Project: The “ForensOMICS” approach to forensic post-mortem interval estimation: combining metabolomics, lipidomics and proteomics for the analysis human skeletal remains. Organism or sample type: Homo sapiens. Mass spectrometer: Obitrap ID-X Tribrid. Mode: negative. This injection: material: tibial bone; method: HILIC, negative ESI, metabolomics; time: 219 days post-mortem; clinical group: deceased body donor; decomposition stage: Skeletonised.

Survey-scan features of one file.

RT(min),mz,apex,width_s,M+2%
6.87,748.428,2.7e4,13,-
6.88,597.483,1.6e5,6,-
6.88,673.479,1.1e5,14,44
6.88,697.574,3.5e4,8,-
6.88,803.561,3.1e4,7,-
6.89,694.469,1.2e5,5,24
6.89,675.388,1.1e5,76,-
6.89,607.539,4.0e4,6,-
6.89,721.515,3.9e4,4,-
6.89,607.325,3.6e4,7,-
6.90,699.590,6.8e4,8,-
6.90,563.429,5.6e4,4,-
6.90,770.576,5.4e4,7,-
6.90,661.527,3.6e4,5,-
6.90,827.497,3.1e4,5,-
6.91,377.243,3.2e4,25,-
6.91,739.585,2.7e4,64,-
6.92,621.471,4.8e4,5,-
6.92,744.478,2.8e4,5,-
6.93,676.489,1.3e5,7,15
6.94,1093.235,9.4e4,5,89
6.94,858.719,3.2e4,5,-
6.94,611.443,3.0e4,7,-
6.95,1065.260,4.4e4,4,62
6.95,727.537,4.0e4,5,-
6.95,1064.260,3.9e4,5,-
6.95,387.095,3.8e4,6,-
6.95,1129.260,2.9e4,6,-
6.96,798.571,4.4e4,5,-
6.97,608.443,1.3e5,5,27
6.97,717.537,4.4e4,6,-
6.97,829.567,4.2e4,5,-
6.97,1136.718,3.4e4,8,-
6.97,1135.715,2.9e4,10,-
6.98,648.495,1.1e5,5,-
6.98,635.462,8.6e4,6,-
6.98,922.599,5.8e4,6,-
6.98,716.566,2.8e4,5,-
6.99,507.476,9.6e4,23,-
6.99,1111.700,4.3e4,6,-
6.99,573.440,3.2e4,5,-
6.99,590.430,3.1e4,5,-
7.00,1109.699,8.2e4,6,-
7.00,1119.727,3.9e4,6,-
7.00,669.543,3.2e4,6,-
7.00,814.691,2.9e4,5,-
7.00,790.558,2.8e4,5,-
7.01,728.625,7.5e4,12,-
7.01,675.566,6.8e4,4,-
7.01,749.531,3.9e4,6,-
7.01,763.456,2.7e4,17,-
7.02,987.535,4.3e4,6,-
7.02,508.479,3.4e4,12,-
7.02,512.430,3.0e4,4,-
7.02,1112.701,2.9e4,6,-
7.03,919.549,1.2e5,6,18
7.03,833.634,9.5e4,7,-
7.03,1110.702,6.4e4,6,-
7.03,754.581,6.0e4,5,-
7.03,770.493,5.9e4,7,-
7.03,947.610,3.1e4,5,-
7.03,1055.523,2.9e4,6,-
7.03,846.413,2.8e4,6,-
7.04,823.607,7.0e4,6,44
7.04,517.298,6.6e4,59,-
7.04,687.542,6.4e4,5,-
7.04,690.494,5.7e4,7,-
7.04,657.532,3.9e4,7,-
7.04,948.614,3.6e4,5,-
7.04,699.496,3.1e4,9,-
7.04,951.621,2.9e4,5,-
7.04,807.427,2.8e4,23,-
7.05,775.547,1.2e5,6,17
7.05,835.529,4.5e4,6,-
7.06,1174.783,4.7e4,6,58
7.07,710.522,1.5e5,6,36
7.07,602.489,1.2e5,8,-
7.07,636.506,5.7e4,5,-
7.07,780.598,3.4e4,6,-
7.08,834.527,6.7e4,5,-
7.08,761.564,4.8e4,4,-
7.08,586.503,4.0e4,6,-
7.08,724.870,2.8e4,59,-
7.08,562.518,9.6e4,6,-
7.08,724.480,6.5e4,5,-
7.08,819.619,5.4e4,5,-
7.08,623.499,4.2e4,6,-
7.08,1175.265,4.0e4,4,-
7.08,737.540,3.2e4,6,-
7.08,576.473,3.0e4,5,-
7.08,1137.718,3.0e4,18,-
7.08,572.342,2.7e4,32,-
7.09,606.508,1.3e5,6,-
7.09,568.492,1.3e5,6,-
7.09,635.502,1.2e5,6,-
7.09,686.427,9.4e4,34,20
7.09,627.493,8.4e4,6,-
7.09,603.493,8.1e4,7,-
7.09,726.495,7.0e4,8,-
7.09,531.371,6.6e4,19,-
7.09,649.370,6.2e4,72,-
7.09,676.391,6.0e4,17,-
7.09,731.329,5.6e4,20,-
7.09,1176.266,4.7e4,4,62
7.09,682.469,4.6e4,4,-
7.09,678.490,4.5e4,5,-
7.09,604.489,4.5e4,8,-
7.09,771.588,4.3e4,9,-
7.09,591.493,4.1e4,6,-
7.09,559.507,4.1e4,9,-
7.09,494.150,3.7e4,22,-
7.09,809.589,3.2e4,10,-
7.09,714.841,3.1e4,13,-
7.09,634.344,3.0e4,62,-
7.09,778.557,3.0e4,5,-
7.09,805.511,3.0e4,8,-
7.09,571.334,2.9e4,9,-
7.09,680.505,2.8e4,9,-
7.09,537.200,2.8e4,8,-
7.09,713.413,2.7e4,16,-
7.10,451.309,1.5e5,27,-
7.10,633.555,8.4e4,6,-
7.10,629.508,7.4e4,8,-
7.10,546.464,7.2e4,5,24
7.10,558.463,6.9e4,6,-
7.10,519.388,6.7e4,11,-
7.10,633.521,6.3e4,4,-
7.10,473.394,5.5e4,5,-
7.10,439.352,5.2e4,11,-
7.10,585.483,4.0e4,5,-
7.10,810.593,2.8e4,7,-
7.10,612.298,2.8e4,12,-
7.11,446.375,8.7e4,5,45
7.11,689.392,7.5e4,10,-
7.11,456.404,6.8e4,6,-
7.11,600.373,6.7e4,58,-
7.11,650.366,6.6e4,58,-
7.11,670.470,5.9e4,5,-
7.11,527.287,5.7e4,11,-
7.11,606.322,5.3e4,47,-
7.11,739.535,5.0e4,8,-
7.11,573.483,4.6e4,5,-
7.11,559.306,4.2e4,7,-
7.11,477.342,4.1e4,12,-
7.11,577.388,3.5e4,6,-
7.11,445.220,3.2e4,13,-
7.11,720.485,3.2e4,6,-
7.11,446.261,2.8e4,18,-
7.11,431.191,2.7e4,4,-
7.11,1159.697,2.7e4,4,-
7.12,569.334,1.6e5,16,-
7.12,714.501,1.2e5,8,-
7.12,544.311,1.2e5,149,-
7.12,416.282,9.5e4,15,-
7.12,884.735,8.6e4,5,-
7.12,533.492,7.4e4,11,-
7.12,1149.729,7.2e4,6,-
7.12,644.380,6.8e4,11,-
7.12,904.615,6.4e4,6,-
7.12,932.683,5.8e4,4,-
7.12,683.311,5.6e4,9,-
7.12,616.456,5.2e4,5,-
7.12,463.326,5.2e4,18,-
7.12,599.327,5.0e4,11,-
7.12,660.539,5.0e4,5,-
7.12,526.865,4.6e4,9,-
7.12,612.388,4.4e4,10,-
7.12,718.364,4.1e4,5,-
7.12,757.526,3.8e4,5,-
7.12,655.361,3.6e4,4,-
7.12,534.282,3.6e4,12,-
7.12,772.592,3.2e4,5,-
7.12,1167.726,3.2e4,3,-
7.12,489.342,3.1e4,8,-
7.12,406.305,2.9e4,37,-
7.13,455.248,8.5e4,215,-
7.13,561.302,3.3e4,8,-
7.13,498.347,3.1e4,10,-
7.13,625.260,3.1e4,14,-
7.13,1159.760,2.8e4,5,-
7.13,369.084,2.8e4,34,-
7.14,688.389,1.4e5,18,-
7.14,1157.698,4.6e4,5,-
7.14,793.601,4.6e4,5,-
7.14,770.582,4.5e4,5,-
7.14,746.576,4.1e4,5,-
7.14,701.605,3.8e4,8,-
7.14,520.391,3.1e4,11,-
7.14,370.159,3.0e4,17,-
7.14,822.611,2.8e4,12,-
7.14,732.567,2.8e4,4,-
7.14,625.448,2.7e4,4,-
7.15,782.612,8.2e4,5,-
7.15,1124.718,7.1e4,7,-
7.15,697.408,5.9e4,13,-
7.15,700.485,4.9e4,8,-
7.15,536.197,4.7e4,20,-
7.15,783.574,3.7e4,5,-
7.15,586.324,3.1e4,7,-
7.15,617.459,3.0e4,5,-
